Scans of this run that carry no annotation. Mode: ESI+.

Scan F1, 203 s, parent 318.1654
120.0791:11 125.0694:7 129.1009:18 130.0852:8 147.1117:19 153.1001:6 181.0968:11 199.1157:25 217.1339:7 226.1544:7 227.1176:22 228.1199:3 244.1649:60 245.0961:3 245.1286:3 245.1681:7 255.1132:30 256.1149:5 264.1383:8 277.1601:6 283.1075:5 286.1656:100 287.1681:4 300.1707:37 301.1465:3 301.1723:7 318.1653:12

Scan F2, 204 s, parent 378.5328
98.0591:25 103.0513:41 110.0699:66 116.0687:41 120.0795:37 129.0990:63 136.0732:28 141.1039:22 144.9561:26 147.1105:28 153.0598:24 156.0764:23 171.1102:23 176.0229:21 185.1268:27 191.0956:24 195.0749:30 195.0918:24 204.1321:31 208.1001:25 213.0843:22 223.1450:25 225.1686:25 226.1524:34 233.1281:100 235.1338:25 244.1171:36 245.1385:22 249.0987:23 261.1275:36 266.1273:22 269.1498:26 277.1661:24 295.1907:24 295.8626:72 337.1844:24

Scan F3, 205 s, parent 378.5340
102.0537:51 110.0676:45 115.0367:47 116.0687:92 120.0783:37 129.1022:90 136.0754:63 155.0797:43 167.0800:38 169.1344:41 185.0772:48 185.1623:99 196.0591:35 217.1553:39 230.1129:39 233.1282:100 238.0702:35 241.0815:51 244.1614:52 261.1212:46 261.9769:39 279.1336:53 284.0449:35 299.1725:63 313.1258:37 317.1797:37 322.1057:59 324.7885:44 337.1814:54 343.6793:42 344.1704:39 367.1781:36 374.8579:53 375.2474:51 375.7480:60 376.2205:38

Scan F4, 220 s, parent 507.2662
101.0692:17 110.0682:88 120.0774:16 126.0517:18 129.1031:24 130.0489:14 130.0848:15 136.0747:32 147.1103:17 157.0911:12 169.1347:19 183.1494:14 213.1263:13 217.1179:22 226.1531:17 235.1250:12 244.1633:41 245.1290:17 256.1466:12 266.1251:17 276.1073:12 297.0458:15 301.1522:12 314.1682:16 314.2016:14 346.6807:12 363.1731:17 369.0683:15 409.1936:12 420.2180:13 423.7532:12 434.2049:12 481.2988:14 495.7268:15 496.7172:12 507.2651:100

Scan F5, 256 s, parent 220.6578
95.0823:13 97.0734:18 100.9445:11 103.0525:32 105.0423:11 107.0484:12 109.0722:12 112.0725:11 112.0862:18 115.0526:15 116.0737:15 119.0465:41 121.0649:54 126.1012:14 128.1057:12 130.9993:14 131.0465:51 131.9486:12 133.0892:14 135.0389:16 138.0673:11 138.1276:11 140.9887:11 141.1068:13 141.9935:19 156.0740:14 159.1155:13 165.0553:100 173.0913:13 182.0815:11 187.0654:17 187.0875:15 196.0660:13 202.1230:12 207.0530:18 213.1025:13

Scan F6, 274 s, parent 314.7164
112.0858:13 114.0898:100 115.0876:11 120.0795:6 126.1013:18 130.0635:37 142.0849:92 143.0889:9 146.0595:13 159.0914:29 170.0599:10 171.1484:6 183.1495:6 185.1646:18 188.0702:56 188.1505:17 188.1752:26 205.0975:18 213.1598:52 220.1674:7 221.1597:24 227.1767:6 237.8314:59 238.1658:29 253.1660:52 256.2127:9 263.2025:29 277.1999:12 277.7038:6 284.2066:6 285.7132:35 286.2137:11 286.7063:6 301.2342:7 301.2591:13 314.7165:60

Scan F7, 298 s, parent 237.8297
95.0839:41 96.0778:9 99.0544:13 100.9441:10 103.0518:45 104.0473:21 105.0682:100 110.0675:10 111.0705:11 112.0872:18 120.0798:48 121.0561:12 129.1007:9 130.0633:17 130.9656:13 131.0483:34 132.0670:12 138.1250:12 149.0618:17 153.0557:11 156.0804:12 163.1438:12 166.0875:12 166.9994:11 170.9095:9 174.0585:10 177.9209:11 179.0784:10 179.1073:10 180.0792:11 187.0038:10 193.0766:12 196.1381:10 197.0944:14 209.1661:11 234.9817:10

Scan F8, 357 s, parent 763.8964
147.0754:6 204.0880:4 213.1228:4 215.1389:4 217.1337:4 229.1541:9 230.1136:17 231.1165:4 244.1290:100 245.1303:15 263.1393:6 274.0923:5 326.2067:7 343.1631:17 344.1623:3 357.2151:4 360.1924:16 361.1944:7 365.2161:4 428.2122:3 507.2567:6 609.3397:4 656.3278:11 657.3301:3 763.8972:8

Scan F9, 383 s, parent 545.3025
116.0685:10 120.0789:7 136.0748:8 155.0808:11 173.1287:50 174.1314:4 183.1475:4 201.1232:71 202.1271:8 215.1396:3 217.1332:6 229.1544:87 230.1572:15 235.1438:6 245.1284:10 252.1350:4 255.1709:9 263.1385:8 264.1421:3 286.1756:17 287.1797:5 300.1915:68 301.1939:14 337.2231:6 360.1914:4 365.2162:4 383.2288:100 384.2327:23 399.2009:17 408.1915:5 435.2596:7 445.2457:6 463.2552:27 464.2574:6 530.2977:8 545.3041:12

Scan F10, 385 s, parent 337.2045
110.0672:3 116.0692:55 119.0698:3 157.1023:3 168.0818:4 185.1079:16 195.0907:7 212.1182:100 213.1196:12 224.0783:4 227.0573:3 240.1145:6 241.1171:4 271.1775:4 280.1811:9 325.2028:17 326.2061:5

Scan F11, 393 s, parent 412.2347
105.0321:40 116.0681:11 120.0787:4 123.0428:11 130.0486:10 132.0802:4 147.0752:30 155.0785:4 165.0910:8 169.1326:4 179.0723:6 183.1494:20 185.0925:7 211.1436:31 227.1030:30 229.0855:92 229.1565:23 230.0874:13 240.1703:4 244.1286:87 245.1311:11 271.1329:100 272.1369:11 277.1716:6 282.1701:5 286.1600:4 300.1551:3 310.2124:25 311.2126:3 338.2094:6 343.1991:4 348.6991:3 355.1859:4 388.1981:4 403.7354:4 412.2364:11

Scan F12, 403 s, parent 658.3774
101.0688:4 183.1484:4 211.1439:4 229.1542:14 245.1134:100 246.1166:12 322.1786:4 326.2090:4 342.1793:8 414.2194:13 414.7202:8 415.7425:6 424.7464:6 425.2496:5 439.2890:4 455.2666:8 472.2879:4 474.2756:6 474.7831:5 523.8127:13 524.3193:5 555.3234:3 573.3506:15 573.8530:10 574.3553:4 583.3245:26 584.3259:10 655.3675:4 658.3872:4

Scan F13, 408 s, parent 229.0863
96.0876:12 96.9585:12 97.0642:16 97.9688:32 98.9841:11 100.9293:19 100.9547:15 105.0306:100 105.9311:18 106.0369:27 109.0991:22 114.9713:25 115.0834:14 116.1056:14 116.9715:13 119.0612:13 119.0837:12 125.0679:20 128.9508:21 129.0607:14 132.0195:12 137.0196:37 145.9288:13 154.0769:16 155.0417:13 158.9302:24 163.9386:22 165.0817:18 170.0558:16 175.0802:14 181.0933:20 183.1206:15 192.0650:16 193.1006:12 193.1222:15 203.8963:12

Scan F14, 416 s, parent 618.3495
101.0694:5 211.1438:5 212.1048:3 215.1389:100 216.1426:12 229.0836:4 229.1541:14 271.1318:9 316.1855:12 338.2072:4 356.2258:4 409.2470:3 502.2805:3 511.2832:4 511.7859:4 609.3433:11 609.8475:4 618.3464:4

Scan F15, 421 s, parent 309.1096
95.0531:5 97.0636:4 104.0492:6 105.0307:10 115.0739:4 115.1376:5 120.0740:4 123.0430:14 125.0598:6 153.0700:5 155.0834:6 156.0783:3 182.0952:7 183.0803:5 183.1060:6 194.0620:4 207.1196:3 209.0029:3 210.0907:8 228.1019:10 233.2012:3 234.1251:3 243.0265:4 254.1185:5 255.1243:5 256.0388:7 268.1127:3 270.1479:100 271.0601:10 271.0891:3 271.1537:21 273.1330:3 274.8766:4 294.1472:6 295.1483:4 302.0399:3

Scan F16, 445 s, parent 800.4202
120.0792:4 127.0851:10 155.0806:19 215.1191:4 217.1335:4 229.0858:3 229.1545:100 230.1581:11 243.1130:3 245.1275:4 274.1538:3 282.1497:15 283.1533:4 284.1415:3 302.1497:7 310.1438:5 376.2236:8 379.2011:26 380.2050:6 390.1808:4 399.2022:5 407.1963:22 408.1988:4 473.2754:5 526.2689:4 530.2966:13 531.3011:4 554.2661:23 555.2691:6 618.3292:4 782.4107:25 783.4142:11 800.4207:49

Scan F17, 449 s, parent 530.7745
102.0656:3 105.0321:3 116.0670:5 129.0686:4 136.0746:4 155.0809:5 157.0640:58 158.0675:7 174.0920:11 177.1106:5 183.1486:6 229.0849:14 229.1540:100 230.0895:4 230.1591:13 233.1307:6 245.1281:5 261.1216:14 271.1327:33 272.1364:3 285.1223:40 286.1238:10 286.1787:4 302.1497:5 318.1444:4 383.2281:19 388.1952:4 399.2051:8 406.1954:7 408.1906:7 416.6991:7 465.2250:15 465.7238:7 505.2463:3 522.2689:4 530.7731:35

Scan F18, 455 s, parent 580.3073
116.0685:4 133.0871:4 146.0939:3 155.0797:6 183.1486:4 217.1326:13 229.0853:24 229.1539:100 230.0916:5 230.1145:5 230.1566:12 235.1422:12 236.1457:4 245.1292:11 263.1407:15 271.1324:35 272.1365:7 286.1761:11 302.1519:5 311.1243:3 342.2081:4 360.1906:6 371.2093:5 383.2286:54 384.2315:10 399.2034:28 400.2071:6 445.2404:4 507.2625:3 514.7610:6 515.2597:5 533.2633:3 562.2673:4 571.2986:4 571.8057:5 580.3056:15

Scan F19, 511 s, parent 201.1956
97.9888:14 98.0562:18 107.9889:23 111.0437:15 112.9562:17 114.9552:19 115.9776:45 116.9491:18 116.9692:15 117.9350:28 118.0328:21 120.0859:14 124.9646:40 125.0039:17 127.0503:17 127.0844:14 128.0632:16 128.9498:28 129.0686:14 130.0749:17 130.9649:27 132.9649:32 135.0388:15 135.9431:17 141.0707:25 143.0854:58 152.0607:58 155.0828:27 157.1030:17 165.0192:16 165.0697:19 175.0798:17 180.0989:17 191.0810:14 198.2381:15 201.1968:100

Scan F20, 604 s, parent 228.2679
95.0473:41 97.9670:100 99.0052:59 103.0526:41 103.9593:42 105.9327:43 106.0357:53 106.9420:70 115.9343:39 117.9316:55 117.9765:47 118.9345:36 118.9675:65 125.1049:46 126.9430:42 126.9650:59 127.9764:42 128.9365:85 128.9501:62 128.9633:50 128.9865:38 135.0660:42 135.9445:51 144.9211:47 145.9283:50 146.9535:47 150.9651:57 157.9702:47 158.9832:42 171.9945:36 181.0961:51 184.9636:50 189.0011:39 191.0568:40 196.0715:48 228.2670:36

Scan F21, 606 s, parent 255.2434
97.0990:36 99.0467:5 100.9422:5 103.0738:8 107.0485:6 114.0949:8 115.9619:7 117.0907:6 118.1121:6 121.0980:6 125.1148:7 125.1267:6 128.0505:7 129.0667:7 135.0415:7 145.0992:6 148.9710:5 153.1632:5 163.1466:6 167.0737:15 180.9090:5 186.9966:5 187.8689:7 189.8633:5 190.8747:15 198.2213:100 199.2243:20 199.8615:6 200.2278:6 200.8700:6 201.0541:6 202.8674:8 207.8779:9 213.0888:5 230.8804:5 233.9005:7

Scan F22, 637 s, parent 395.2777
98.9822:10 100.1090:5 101.0711:5 101.1042:5 102.1309:6 107.9655:12 113.1287:7 114.0881:5 120.0922:7 127.9936:5 129.9706:6 133.0824:5 134.0038:7 141.0691:6 144.0648:8 151.0200:6 159.9701:5 167.0347:6 170.0007:5 171.0054:5 174.9902:5 182.9563:6 203.1083:5 213.8882:5 215.0293:6 242.0993:5 307.2211:6 309.2887:5 319.2678:5 329.1783:5 329.2049:9 339.1665:7 355.1496:6 356.1669:6 393.2515:10 395.2751:100

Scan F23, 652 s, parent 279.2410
95.0810:36 100.0751:26 105.0699:20 107.0845:25 109.0998:19 111.0452:19 111.8843:25 118.9187:18 121.1031:19 128.1053:17 135.0796:19 135.1136:31 139.0749:32 141.1127:25 147.1154:20 149.0214:100 163.1007:23 166.0509:20 173.0512:18 177.1692:17 191.1768:40 192.8873:17 193.0778:20 195.9553:20 201.0476:32 213.8898:20 213.9494:23 218.8656:23 223.1747:23 228.8673:22 231.9018:26 233.9012:18 235.0126:20 265.0235:18 276.2639:17 279.2387:43

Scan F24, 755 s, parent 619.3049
97.0636:3 111.1150:2 113.0409:2 119.0844:38 120.0877:7 129.0621:2 132.9933:2 133.0628:4 135.0780:2 155.0973:2 161.0975:2 172.1224:2 205.1165:2 206.1161:2 225.1348:2 226.0977:2 229.0853:2 233.1524:2 261.1164:3 265.1713:2 302.9112:2 307.7121:2 313.2750:6 318.9176:2 319.9285:2 323.2102:2 342.2978:2 437.1943:3 463.2523:2 485.2334:2 557.1525:2 580.5417:4 587.1390:2 598.3410:3 601.3000:5 619.3054:100

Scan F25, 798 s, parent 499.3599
118.9728:2 128.9505:2 133.0859:4 135.0902:2 144.0766:2 157.0822:3 158.9642:16 172.2033:2 177.1110:3 178.1133:2 184.8891:5 185.8884:2 226.9524:35 227.9563:2 243.1096:2 252.8744:2 265.9622:2 271.8703:2 273.0953:3 282.8398:2 283.1802:4 283.2592:2 284.2648:2 305.8375:3 307.8965:2 324.1825:2 327.2203:2 345.8969:2 362.9331:2 385.2157:4 386.2278:2 387.2011:2 459.2783:2 496.3043:2 497.3425:7 499.3606:100

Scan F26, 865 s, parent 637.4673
99.1141:5 101.0695:3 119.0844:19 133.0851:8 145.1220:5 155.0972:3 158.9634:15 177.1120:7 196.1701:5 211.2052:13 221.1381:4 226.9515:100 265.9606:5 283.2634:10 284.2622:3 294.9367:7 311.2946:4 357.2664:14 362.9261:36 409.3789:56 410.3797:15 411.3838:4 423.3950:31 424.3979:13 430.9120:18 448.2847:9 473.3261:4 491.3378:14 498.8992:5 598.8989:5 599.4031:6 625.4104:7 633.4933:5 634.4733:4

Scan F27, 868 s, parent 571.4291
95.0835:9 127.1487:10 133.0843:100 134.0885:8 141.1150:11 144.0754:19 158.9631:16 166.0897:24 177.1118:57 178.1168:8 188.1028:38 199.1243:15 219.1268:8 221.1373:13 226.9516:75 227.9558:11 228.9554:8 254.1406:12 265.1642:10 265.9623:19 336.2581:8 341.3386:12 355.7937:7 371.2259:43 372.2300:8 385.3682:8 436.7718:12 437.2770:10 439.2533:11 562.9189:34 563.4159:28 563.9182:11 565.3954:45 565.8936:8 569.4763:8 571.4303:33

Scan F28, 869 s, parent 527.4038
97.0993:8 133.0841:100 144.0768:22 155.0980:15 166.0898:28 177.1122:69 188.1021:25 199.1248:24 210.1158:20 221.1380:33 226.9509:31 232.1288:12 243.1501:14 252.8776:9 253.2850:8 254.1427:10 265.1655:11 298.1678:9 309.1902:8 320.8635:14 327.2001:20 341.3426:8 384.2367:25 384.7356:14 392.7489:20 395.2266:23 395.7292:9 510.3774:10 510.8810:7 518.8900:75 519.3928:39 519.8909:14 521.3648:39 521.8691:22 522.3698:8 527.3980:28

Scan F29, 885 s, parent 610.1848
129.9862:3 133.0853:4 147.0644:14 149.0446:12 158.9637:5 221.0844:28 222.0836:6 226.9499:8 239.0950:20 265.9622:6 266.9999:15 281.0500:25 282.0520:5 283.0466:4 283.2624:4 285.0095:13 286.0098:4 299.0623:18 300.0610:5 326.9646:3 344.9785:4 355.0696:100 356.0710:30 357.0678:16 358.0682:4 371.1006:3 400.9842:12 401.9850:4 402.9844:4 415.0348:6 416.0349:4 418.9938:5 610.1844:8

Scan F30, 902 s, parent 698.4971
95.0831:5 109.0995:7 111.0426:12 119.0841:100 120.0879:10 120.9646:4 129.0536:5 135.0789:15 137.1319:3 158.9654:12 164.0086:8 226.9516:37 239.2372:32 240.2405:7 311.2947:10 362.9259:9 385.2948:33 386.2967:7 430.9160:6 501.3585:5 519.3671:17 520.3722:7 537.4886:4 559.4660:4 563.5036:4 653.4440:5 657.4431:4 694.3986:3 694.5667:10 698.4982:5

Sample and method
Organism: Photorhabdus
Instrument: impact
Preparation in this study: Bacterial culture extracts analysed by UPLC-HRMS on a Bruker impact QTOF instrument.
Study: Xenorhabdus Photorhabdus GoetheUni
